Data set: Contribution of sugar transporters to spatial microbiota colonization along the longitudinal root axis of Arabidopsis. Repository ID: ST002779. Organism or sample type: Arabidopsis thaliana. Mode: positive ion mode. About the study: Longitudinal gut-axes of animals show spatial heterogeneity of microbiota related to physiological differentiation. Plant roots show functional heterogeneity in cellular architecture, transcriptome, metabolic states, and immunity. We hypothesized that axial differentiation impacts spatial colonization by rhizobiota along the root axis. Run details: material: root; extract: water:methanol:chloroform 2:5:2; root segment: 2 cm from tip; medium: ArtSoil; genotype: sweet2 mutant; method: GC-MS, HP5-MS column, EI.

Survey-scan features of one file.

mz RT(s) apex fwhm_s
126.1 412 1.6e4 2
281.0 415 1.9e4 1
169.1 416 4.7e4 1
97.1 416 4.2e4 1
126.1 416 1.8e4 2
139.1 416 1.7e4 1
82.1 416 1.5e4 2
83.1 416 4.4e4 1
154.1 416 4.3e4 1
87.1 416 2.1e4 1
84.1 419 6.7e4 2
265.1 419 5.4e4 2
183.1 419 3.5e4 2
142.1 419 2.0e4 2
211.1 419 1.9e4 1
226.1 419 3.8e4 1
73.1 420 8.2e4 3
152.0 424 6.6e4 2
167.1 424 2.3e4 2
147.1 427 3.7e6 2
73.1 427 2.0e6 2
133.0 427 1.2e6 1
146.1 427 5.2e5 1
160.0 427 3.2e5 1
86.0 427 2.7e5 2
72.1 427 2.3e5 2
100.0 427 2.3e5 2
131.0 427 2.2e5 2
89.0 427 2.1e5 2
103.0 427 1.8e5 2
205.1 427 1.6e5 1
190.1 427 1.5e5 1
174.0 427 1.1e5 1
117.0 427 8.0e4 2
132.1 427 7.5e4 2
119.0 427 6.8e4 2
163.0 427 6.5e4 1
70.0 427 5.0e4 2
130.0 427 4.1e4 2
115.0 427 3.8e4 2
